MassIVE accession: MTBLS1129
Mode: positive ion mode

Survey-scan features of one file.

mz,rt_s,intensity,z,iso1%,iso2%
449.208,127,4.1e3,-,-,-
377.688,128,7.0e3,-,-,-
399.552,128,5.1e3,3,76,-
301.695,128,8.1e3,2,37,-
237.619,128,4.9e3,-,-,-
202.013,128,4.6e3,-,-,-
218.974,128,4.4e3,-,-,-
384.115,128,1.7e4,1,17,-
653.314,128,7.4e3,1,26,-
346.133,128,6.5e3,-,-,-
425.677,128,6.0e3,-,-,-
409.171,128,5.3e3,-,-,-
474.225,128,3.8e3,-,-,-
255.942,129,9.6e3,-,-,-
360.497,129,6.9e3,-,-,-
456.241,129,4.2e3,-,-,-
540.240,129,3.9e3,2,69,-
461.249,129,3.7e3,-,-,-
397.197,129,3.4e3,-,-,-
521.270,129,1.6e4,2,52,-
283.788,129,1.0e4,-,-,-
344.684,129,9.6e3,2,31,-
247.128,129,9.3e3,-,-,-
378.545,129,4.6e3,3,69,-
201.124,129,4.2e3,-,-,-
348.517,129,3.8e3,-,-,-
417.187,129,3.6e3,-,-,-
263.154,130,8.0e3,2,30,-
416.284,130,6.9e3,-,-,-
401.214,130,5.6e3,3,53,-
352.675,130,5.0e3,2,39,-
501.143,130,4.0e3,2,46,-
129.102,130,3.5e3,-,-,-
322.690,130,3.5e3,2,39,-
297.089,130,1.6e4,-,-,-
356.523,130,6.0e3,3,63,-
126.990,130,4.8e3,-,-,-
267.169,130,4.6e3,-,-,-
168.024,130,4.1e3,-,-,-
272.163,130,3.8e3,-,-,-
139.017,130,8.0e3,-,-,-
584.803,131,1.1e4,2,61,-
402.852,131,6.2e3,3,63,-
295.073,131,4.6e3,-,-,-
329.195,131,3.5e3,2,56,-
384.195,131,3.5e3,-,-,-
604.269,131,1.2e4,1,27,-
70.012,131,5.1e3,-,-,-
349.144,131,3.6e3,-,-,-
345.200,131,4.7e3,1,35,-
176.553,131,4.4e3,-,-,-
710.330,131,4.1e3,-,-,-
368.203,131,3.4e3,-,-,-
355.671,132,2.2e4,2,35,-
167.013,132,1.4e4,-,-,-
255.945,132,9.5e3,-,-,-
384.558,132,9.1e3,3,56,-
311.183,132,6.4e3,-,-,-
374.643,132,5.8e3,-,-,-
490.250,132,5.8e3,-,-,-
552.607,132,4.7e3,3,92,-
378.552,132,4.5e3,3,73,-
629.795,132,4.0e3,-,-,-
207.110,132,1.8e4,-,-,-
389.239,132,5.9e3,-,-,-
305.179,132,4.4e3,-,-,-
378.219,132,3.4e3,2,51,-
503.249,132,3.9e3,1,50,80
543.276,133,7.0e3,-,-,-
422.218,133,5.0e3,-,-,-
403.156,133,3.7e3,-,-,-
403.559,133,3.5e3,-,-,-
419.702,133,1.3e4,2,40,-
334.161,133,1.2e4,-,-,-
446.260,133,9.7e3,-,-,-
402.190,133,8.8e3,-,-,-
290.945,133,5.0e3,-,-,-
477.215,133,3.7e3,-,-,-
434.228,133,3.6e3,3,51,-
402.684,133,3.4e3,-,-,-
373.198,133,2.5e4,2,31,-
593.327,133,8.5e3,1,25,-
261.782,133,8.2e3,-,-,-
316.142,133,6.8e3,-,-,-
325.924,133,4.1e3,-,-,-
517.262,134,2.4e4,1,20,-
384.185,134,2.0e4,2,40,-
729.414,134,1.1e4,1,38,-
630.341,134,8.3e3,1,31,-
430.229,134,3.6e3,-,-,-
213.159,134,3.4e3,-,-,-
394.715,134,1.2e4,2,41,-
410.161,134,8.9e3,2,32,-
273.778,134,8.1e3,-,-,-
256.459,134,7.6e3,3,42,-
585.286,134,6.1e3,-,-,-
356.205,134,5.5e3,2,40,-
781.373,134,5.0e3,1,40,-
312.121,134,4.8e3,2,33,-
255.942,135,1.0e4,-,-,-
455.220,135,6.3e3,2,45,-
420.257,135,5.7e3,-,-,-
479.916,135,4.1e3,-,-,-
426.712,135,1.2e4,2,49,-
218.151,135,5.6e3,-,-,-
580.269,135,3.4e3,-,-,-
320.193,135,3.3e3,-,-,-
380.205,135,6.2e3,2,40,-
272.169,135,3.7e3,-,-,-
532.281,135,3.4e3,-,-,-
364.718,136,6.9e3,-,-,-
364.968,136,4.9e3,-,-,-
270.191,136,4.6e3,-,-,-
312.173,136,6.7e3,3,61,-
495.728,136,5.1e3,2,73,-
218.974,136,4.2e3,-,-,-
321.138,136,3.7e3,3,48,-
147.034,136,3.5e3,-,-,-
485.954,136,3.4e3,3,108,-
462.225,136,1.1e4,-,-,-
428.258,136,9.4e3,-,-,-
575.271,136,7.2e3,2,52,-
330.825,136,6.9e3,3,48,-
495.738,136,5.6e3,1,28,-
214.633,136,5.0e3,-,-,-
451.269,136,3.8e3,-,-,-
303.501,136,3.5e3,-,-,-
272.933,137,6.1e3,-,-,-
318.842,137,3.9e3,-,-,-
291.101,137,1.6e4,-,-,-
313.079,137,3.6e3,-,-,-
582.754,137,3.3e3,2,62,-
340.683,137,1.8e4,2,31,-
273.951,137,7.1e3,-,-,-
359.657,137,5.3e3,2,41,-
218.148,137,5.3e3,-,-,-
257.975,137,5.2e3,-,-,-
560.772,137,5.1e3,2,85,-
373.217,137,5.0e3,1,30,-
366.190,137,4.8e3,3,56,-
680.358,137,3.7e3,1,47,-
142.976,138,2.3e4,-,-,-
446.262,138,9.8e3,-,-,-
372.709,138,8.2e3,-,-,-
618.293,138,8.1e3,1,30,-
118.121,138,5.5e3,-,-,-
372.961,138,5.4e3,-,-,-
496.611,138,3.9e3,3,64,-
277.103,138,3.6e3,-,-,-
239.149,138,1.0e4,-,-,-
136.061,138,5.5e3,-,-,-
372.966,138,5.2e3,-,-,-
298.096,138,1.2e4,1,15,-
439.227,138,5.7e3,-,-,-
399.733,138,4.1e3,2,51,-
361.127,138,4.0e3,-,-,-
408.732,138,2.4e4,1,15,-
427.707,138,4.2e3,-,-,-
279.469,138,3.7e3,-,-,-
592.507,138,3.7e3,-,-,-
450.713,138,3.7e3,-,-,-
375.186,138,3.5e3,-,-,-
566.254,139,5.4e3,-,-,-
218.151,139,5.1e3,-,-,-
351.200,139,8.7e3,-,-,-
423.256,139,4.6e3,2,51,-
434.569,140,6.5e3,3,63,-
615.130,140,4.5e3,-,-,-
116.069,140,4.2e3,-,-,-
651.340,140,3.4e3,-,-,-
289.049,140,2.0e4,1,18,-
227.078,140,2.0e4,-,-,-
229.152,140,1.9e4,-,-,-
142.064,140,1.7e4,-,-,-
130.064,140,1.7e4,1,13,-
485.357,140,1.4e4,1,31,-
243.044,140,9.7e3,-,-,-
306.040,140,9.3e3,-,-,-
460.922,140,9.1e3,3,81,-
160.074,140,8.6e3,-,-,-
435.241,140,7.0e3,2,36,-
284.068,140,6.3e3,-,-,-
447.132,140,6.0e3,-,-,-
341.693,140,4.7e3,-,-,-
341.011,140,4.1e3,-,-,-
622.326,140,1.2e4,-,-,-
91.054,140,4.7e3,-,-,-
622.826,140,4.6e3,-,-,-
631.823,140,4.0e3,-,-,-
302.080,140,4.0e3,-,-,-
622.078,141,9.3e3,2,97,-
498.063,141,8.1e3,-,-,-
366.878,141,5.7e3,3,63,-
497.863,141,5.7e3,-,-,-
498.264,141,5.4e3,-,-,-
148.075,141,4.2e3,-,-,-
786.415,141,5.3e3,3,140,-
366.189,141,3.7e3,-,-,-
400.891,141,3.5e3,-,-,-
472.450,141,1.7e4,-,-,-
472.251,141,1.3e4,-,-,-
472.654,141,1.2e4,-,-,-
599.799,141,7.2e3,-,-,-
480.043,141,7.0e3,-,-,-
599.549,141,6.8e3,2,79,-
786.404,141,6.3e3,3,119,-
410.977,141,6.0e3,2,39,-
479.841,141,5.2e3,-,-,-
472.852,141,5.1e3,-,-,-
390.544,141,3.4e3,3,67,-
567.090,142,2.4e4,-,-,-
566.690,142,2.1e4,-,-,-
567.290,142,1.4e4,-,-,-
574.482,142,1.3e4,-,-,-
594.808,142,1.2e4,2,51,-
574.680,142,1.2e4,-,-,-
717.848,142,1.0e4,-,-,-
574.280,142,9.4e3,-,-,-
547.633,142,8.9e3,3,75,-
480.241,142,6.8e3,-,-,-
717.594,142,6.7e3,2,111,-
574.888,142,5.8e3,-,-,-
567.499,142,5.7e3,-,-,-
411.226,142,5.5e3,-,-,-
529.277,142,5.5e3,-,-,-
682.096,142,4.3e3,-,-,-
600.292,142,4.1e3,-,-,-
529.025,142,3.5e3,2,67,-
943.803,142,3.4e3,3,137,-
475.236,142,1.1e4,2,64,-
386.629,142,1.5e4,2,33,-
734.302,142,1.4e4,1,28,-
410.226,142,8.7e3,-,-,-
341.857,142,7.4e3,-,-,-
380.588,142,6.9e3,-,-,-
445.202,142,5.5e3,3,69,-
543.320,142,5.0e3,1,34,-
231.907,142,4.6e3,-,-,-
633.308,142,4.2e3,3,102,-
531.261,142,3.5e3,-,-,-
335.854,143,1.3e4,-,-,-
512.283,143,1.0e4,-,-,-
577.259,143,5.9e3,-,-,-
354.509,143,4.1e3,3,62,-
718.377,143,5.4e3,-,-,-
281.113,143,4.0e3,-,-,-
682.039,143,9.2e3,3,94,-
534.624,143,1.1e4,-,-,-
400.973,143,9.1e3,-,-,-
401.224,143,7.4e3,-,-,-
534.960,143,5.2e3,-,-,-
682.716,143,5.1e3,-,-,-
509.604,143,3.7e3,3,73,-
692.377,144,9.2e3,-,-,-
419.901,144,6.6e3,-,-,-
692.714,144,5.2e3,-,-,-
420.230,144,4.4e3,-,-,-
573.305,144,6.7e3,2,75,-
414.229,144,6.2e3,3,65,-
521.282,144,4.1e3,2,64,-
437.256,144,4.1e3,2,46,-
576.283,144,3.6e3,-,-,-
472.928,144,7.5e3,-,-,-
590.306,144,6.0e3,-,-,-
218.151,144,5.4e3,-,-,-
343.199,144,4.7e3,-,-,-
543.303,144,3.7e3,-,-,-
466.923,145,6.6e3,-,-,-
448.748,145,6.4e3,-,-,-
273.951,145,5.8e3,-,-,-
488.727,145,5.7e3,2,55,-
332.424,145,6.8e3,-,-,-
455.541,145,6.2e3,-,-,-
467.252,145,6.0e3,-,-,-
329.694,145,3.8e3,-,-,-
339.164,145,1.3e4,-,-,-
676.087,145,1.1e4,2,108,-
332.175,145,1.0e4,-,-,-
663.334,145,9.0e3,2,69,-
341.659,145,7.6e3,-,-,-
341.909,145,6.8e3,-,-,-
441.201,145,4.0e3,-,-,-
548.866,145,3.7e3,-,-,-
432.210,145,3.7e3,3,78,-
685.572,145,3.4e3,-,-,-
676.335,146,1.7e4,-,-,-
558.292,146,1.1e4,-,-,-
549.749,146,9.6e3,2,57,-
558.041,146,8.8e3,2,87,-
464.567,146,6.5e3,3,83,-
676.834,146,6.1e3,-,-,-
585.957,146,5.7e3,3,111,-
476.719,146,5.0e3,2,71,-
340.688,146,4.8e3,-,-,-
685.823,146,4.4e3,-,-,-
487.507,146,4.4e3,-,-,-
558.788,146,3.3e3,-,-,-
718.307,146,3.3e3,-,-,-
547.622,146,3.3e3,-,-,-
160.075,146,1.7e4,-,-,-
288.169,146,1.3e4,-,-,-
667.078,146,8.7e3,-,-,-
178.086,146,8.3e3,-,-,-
366.838,146,7.0e3,-,-,-
439.723,146,6.3e3,2,42,-
272.936,146,6.3e3,-,-,-
439.978,146,5.4e3,-,-,-
379.485,146,4.5e3,-,-,-
487.261,146,4.3e3,2,68,-
429.254,146,4.1e3,-,-,-
743.715,146,3.4e3,3,102,-
283.175,146,1.9e4,-,-,-
533.864,146,1.1e4,-,-,-
362.639,146,8.6e3,2,52,-
534.067,146,8.3e3,-,-,-
533.663,146,8.2e3,-,-,-
666.830,146,6.6e3,2,89,-
177.954,146,5.3e3,-,-,-
534.269,146,4.2e3,-,-,-
580.298,146,3.9e3,-,-,-
321.133,146,3.6e3,-,-,-
662.337,146,3.5e3,3,92,-
686.316,147,1.6e4,-,-,-
627.328,147,7.2e3,2,63,-
155.154,147,7.1e3,-,-,-
273.955,147,5.5e3,-,-,-
505.609,147,4.7e3,-,-,-
118.122,147,4.6e3,-,-,-
520.788,147,4.5e3,-,-,-
441.499,147,4.3e3,2,50,-
381.611,147,3.5e3,-,-,-
504.935,147,1.1e4,-,-,-
279.092,147,7.4e3,-,-,-
272.933,147,5.9e3,-,-,-
231.904,147,4.4e3,-,-,-
517.303,147,3.9e3,-,-,-
422.749,147,3.4e3,-,-,-
463.211,147,3.3e3,-,-,-
255.942,148,1.1e4,-,-,-
588.329,148,4.3e3,-,-,-
434.875,148,1.7e4,3,73,-
651.810,148,1.3e4,2,64,-
257.975,148,5.0e3,-,-,-
447.860,148,5.9e3,3,50,-
547.947,148,5.2e3,3,86,-
815.364,148,4.1e3,-,-,-
218.974,148,3.9e3,-,-,-
471.205,149,2.3e4,3,73,-
687.824,149,2.0e4,2,46,-
461.248,149,1.2e4,3,74,-
353.905,149,8.4e3,-,-,-
301.119,149,6.8e3,-,-,-
488.286,149,6.4e3,-,-,-
417.245,149,6.4e3,-,-,-
706.298,149,6.1e3,2,68,-
617.321,149,4.7e3,-,-,-
465.880,149,4.5e3,-,-,-
479.202,149,4.3e3,-,-,-
353.653,149,1.1e4,2,39,-
425.239,149,7.6e3,3,40,-
483.853,149,5.6e3,-,-,-
691.363,149,5.2e3,2,87,-
451.264,149,4.7e3,-,-,-
443.685,149,4.1e3,-,-,-
525.169,149,3.5e3,-,-,-
490.211,149,8.6e3,-,-,-
715.836,149,7.5e3,2,80,-
424.897,149,6.5e3,-,-,-
752.330,149,4.9e3,2,83,-
371.218,149,3.3e3,-,-,-
505.267,149,1.3e4,3,87,-
465.750,149,3.3e3,-,-,-
771.874,150,2.3e4,2,81,-
532.891,150,1.8e4,3,74,-
128.019,150,1.4e4,-,-,-
507.596,150,1.4e4,3,71,-
400.170,150,9.3e3,-,-,-
527.568,150,8.0e3,3,66,-
798.825,150,7.3e3,2,80,-
851.457,150,6.6e3,1,42,-
790.842,150,5.7e3,2,94,-
670.304,150,5.4e3,-,-,-
396.176,150,4.9e3,-,-,-
395.929,150,3.7e3,2,63,-
809.820,150,3.7e3,2,81,-
443.270,150,3.7e3,-,-,-
612.332,150,3.5e3,-,-,-
782.864,150,3.3e3,2,75,-
514.917,150,1.7e4,3,91,-
399.919,150,1.2e4,2,39,-
546.292,150,5.6e3,1,36,-
525.901,150,3.9e3,3,71,-
540.209,150,3.7e3,3,85,-
681.581,150,3.5e3,-,-,-
545.872,150,1.3e4,-,-,-
545.670,150,1.0e4,-,-,-
352.221,150,9.3e3,2,45,-
545.469,150,6.7e3,-,-,-
681.834,150,6.1e3,-,-,-
546.071,150,6.1e3,-,-,-
